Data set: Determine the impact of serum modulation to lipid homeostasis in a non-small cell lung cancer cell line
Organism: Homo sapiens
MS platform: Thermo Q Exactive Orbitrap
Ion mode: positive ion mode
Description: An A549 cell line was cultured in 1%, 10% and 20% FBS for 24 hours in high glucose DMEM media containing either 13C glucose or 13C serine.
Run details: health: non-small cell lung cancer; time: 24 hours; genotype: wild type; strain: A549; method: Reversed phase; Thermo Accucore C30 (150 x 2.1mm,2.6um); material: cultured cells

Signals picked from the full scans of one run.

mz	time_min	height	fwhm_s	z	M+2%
748.057	17.71	1.9e5	4	-	-
240.109	17.71	1.8e5	45	-	-
630.190	17.71	1.6e5	7	-	-
336.309	17.71	1.5e5	12	-	-
1147.323	17.71	1.4e5	6	1	-
699.535	17.72	7.2e5	6	1	66
846.539	17.72	3.6e5	9	-	-
762.409	17.72	2.8e5	14	-	-
849.548	17.72	2.7e5	10	-	-
712.487	17.72	2.1e5	6	-	-
584.501	17.72	1.7e5	6	-	-
781.644	17.72	1.6e5	2	-	-
549.486	17.73	3.8e5	5	-	-
883.597	17.73	2.4e5	7	-	-
780.642	17.73	1.5e5	7	-	-
338.216	17.73	1.5e5	12	-	-
616.463	17.74	6.6e5	1115	-	-
856.581	17.74	4.2e5	9	-	-
703.547	17.74	4.0e5	9	-	-
552.496	17.74	2.2e5	6	-	-
848.537	17.74	1.5e5	3	-	-
388.392	17.74	1.3e5	3	-	-
686.181	17.74	1.1e5	5	-	-
797.526	17.74	2.1e5	14	-	-
1163.845	17.74	1.7e5	5	-	-
261.087	17.74	1.4e5	8	-	-
998.285	17.74	1.3e5	6	-	-
232.075	17.74	1.3e5	5	-	-
594.159	17.74	1.3e5	4	-	-
892.295	17.75	3.1e5	8	1	103
343.294	17.75	1.7e5	5	-	-
338.179	17.75	1.6e5	3	-	-
726.555	17.76	3.6e5	7	1	-
778.633	17.76	2.7e5	9	-	-
777.232	17.76	1.7e5	5	-	-
896.296	17.76	1.5e5	2	-	-
799.533	17.77	5.0e5	17	-	-
816.535	17.77	1.4e5	6	-	-
578.511	17.78	5.2e5	7	-	-
796.522	17.78	4.1e5	16	-	-
771.059	17.78	2.5e5	15	-	-
606.525	17.78	1.8e5	5	-	-
888.626	17.78	1.6e5	4	-	-
599.502	17.79	9.8e5	6	1	17
762.504	17.79	7.2e5	5	1	-
575.501	17.79	5.1e5	7	1	-
848.627	17.79	2.5e5	6	-	-
696.474	17.79	2.1e5	6	-	-
710.510	17.80	1.1e6	6	1	21
755.573	17.80	7.6e5	6	1	40
776.627	17.80	7.6e5	14	-	-
723.544	17.80	6.6e5	6	1	-
602.512	17.80	6.2e5	6	1	25
765.512	17.80	5.3e5	7	-	-
714.541	17.80	4.5e5	10	1	-
725.656	17.80	3.4e5	9	-	-
728.560	17.80	3.2e5	7	-	-
729.564	17.80	2.6e5	6	1	-
572.326	17.80	2.4e5	26	-	-
850.249	17.80	2.0e5	23	-	-
357.065	17.80	1.6e5	9	-	-
697.478	17.80	1.6e5	3	-	-
556.173	17.80	1.5e5	7	-	-
598.628	17.80	1.4e5	3	-	-
721.643	17.81	8.7e5	7	1	68
713.520	17.81	5.7e5	6	1	-
579.515	17.81	2.5e5	8	-	-
727.664	17.81	1.8e5	7	-	-
489.054	17.81	1.8e5	6	-	-
712.336	17.81	1.6e5	7	-	-
608.532	17.81	1.4e5	4	-	-
577.125	17.82	5.6e5	10	1	30
913.618	17.82	2.4e5	5	-	-
915.625	17.82	2.3e5	5	-	-
887.562	17.82	2.0e5	3	-	-
610.539	17.82	1.8e5	5	-	-
415.035	17.82	1.7e5	11	-	-
556.441	17.82	1.3e5	6	-	-
355.069	17.83	8.1e5	20	-	-
780.604	17.83	5.8e5	6	1	-
775.586	17.83	5.5e5	6	-	-
779.600	17.83	4.3e5	7	-	-
627.534	17.83	4.0e5	5	-	-
890.572	17.83	2.2e5	5	1	-
338.216	17.83	1.7e5	18	-	-
552.272	17.83	1.3e5	4	-	-
614.177	17.84	1.0e6	14	1	-
580.528	17.84	9.8e5	6	1	25
630.544	17.84	3.9e5	6	1	36
588.555	17.84	2.8e5	7	-	-
805.322	17.84	2.5e5	5	-	-
744.552	17.84	2.5e5	5	-	-
912.554	17.84	2.3e5	6	-	-
281.050	17.84	1.7e5	17	-	-
788.294	17.84	1.4e5	3	-	-
807.570	17.85	1.1e6	21	-	-
586.548	17.85	3.4e5	6	-	-
783.612	17.85	2.7e5	5	-	-
756.554	17.85	2.7e5	13	-	-
589.558	17.85	1.8e5	3	-	-
731.573	17.85	1.7e5	9	-	-
826.552	17.85	1.4e5	7	-	-
778.596	17.86	6.5e5	7	-	-
740.559	17.86	3.1e5	8	-	-
415.126	17.86	2.7e5	20	-	-
590.561	17.86	2.3e5	5	-	-
584.541	17.86	2.0e5	7	-	-
577.518	17.86	2.0e5	7	-	-
724.526	17.86	1.9e5	5	-	-
728.540	17.86	1.9e5	4	-	-
501.382	17.86	1.8e5	13	-	-
804.490	17.86	1.4e5	12	-	-
798.572	17.86	1.3e5	6	-	-
775.566	17.87	8.2e5	6	1	93
780.587	17.87	8.1e5	13	1	-
779.580	17.87	6.2e5	7	-	-
765.536	17.87	2.9e5	17	-	-
822.540	17.87	2.4e5	14	-	-
912.637	17.87	1.7e5	5	-	-
350.325	17.87	1.2e5	5	-	-
913.641	17.88	3.0e5	7	1	84
810.500	17.88	2.8e5	7	1	-
509.503	17.88	2.4e5	14	-	-
813.511	17.88	2.2e5	11	1	-
356.068	17.88	1.9e5	21	-	-
777.532	17.88	1.8e5	10	1	-
849.609	17.88	1.7e5	14	-	-
698.531	17.88	1.7e5	3	-	-
704.558	17.89	6.7e5	22	-	-
638.606	17.89	2.7e5	9	1	-
910.631	17.89	1.4e5	7	-	-
784.071	17.89	1.2e5	3	-	-
820.583	17.90	1.0e6	9	-	-
620.564	17.90	6.1e5	8	1	-
796.565	17.90	4.7e5	9	-	-
825.550	17.90	2.8e5	12	-	-
824.596	17.90	2.5e5	9	-	-
814.560	17.90	2.1e5	5	-	-
550.217	17.90	1.8e5	7	-	-
809.604	17.91	9.0e5	6	1	-
908.237	17.91	5.4e5	15	1	-
847.602	17.91	1.4e5	7	-	-
851.250	17.91	1.3e5	3	-	-
468.389	17.91	1.2e5	5	-	-
861.597	17.92	2.9e5	6	-	-
729.566	17.92	2.0e5	5	-	-
803.606	17.92	1.8e5	7	-	-
883.599	17.92	1.3e5	6	-	-
821.587	17.92	5.2e5	8	-	-
846.598	17.93	3.3e5	9	-	-
858.585	17.93	1.7e5	6	-	-
739.507	17.93	1.6e5	12	-	-
707.567	17.93	1.5e5	5	-	-
668.617	17.94	8.4e5	7	1	-
859.590	17.94	4.9e5	9	-	-
737.608	17.94	4.2e5	7	-	-
389.111	17.94	2.2e5	43	-	-
725.615	17.94	2.1e5	5	-	-
762.527	17.95	5.1e5	6	1	-
737.532	17.95	3.5e5	7	-	-
576.505	17.95	1.4e5	6	-	-
888.442	17.95	1.1e5	4	-	-
851.655	17.96	4.6e5	10	1	-
748.556	17.96	3.0e5	3	-	-
819.567	17.96	1.6e5	5	-	-
739.617	17.96	1.3e5	5	-	-
812.542	17.97	9.8e5	6	1	22
815.552	17.97	6.5e5	5	1	27
850.652	17.97	4.3e5	10	-	-
604.528	17.97	4.1e5	7	1	-
601.518	17.97	3.2e5	7	-	-
738.502	17.97	3.0e5	9	-	-
702.583	17.97	2.3e5	6	-	-
454.336	17.97	1.8e5	41	-	-
924.268	17.97	1.3e5	9	-	-
736.528	17.98	6.3e5	11	-	-
223.063	17.98	4.7e5	43	-	-
764.519	17.98	3.7e5	11	-	-
397.146	17.98	2.8e5	6	-	-
998.286	17.98	2.3e5	6	-	-
360.323	17.98	2.2e5	14	-	-
348.201	17.98	1.9e5	42	-	-
738.614	17.98	1.5e5	9	-	-
703.547	17.98	1.2e5	7	-	-
747.557	17.99	1.0e6	4	-	-
393.194	17.99	6.8e5	44	-	-
636.495	17.99	4.5e5	9	1	-
297.082	17.99	3.7e5	36	-	-
713.528	17.99	1.7e5	7	-	-
1314.311	17.99	1.6e5	6	-	-
388.393	17.99	1.3e5	8	-	-
355.367	17.99	1.2e5	5	-	-
343.295	17.99	1.1e5	5	-	-
1341.589	18.00	5.9e5	4	1	-
705.365	18.00	4.6e5	5	1	-
266.159	18.00	2.3e5	36	-	-
639.506	18.00	1.9e5	10	-	-
315.195	18.00	1.7e5	9	-	-
712.337	18.00	1.6e5	5	-	-
372.318	18.00	1.4e5	6	-	-
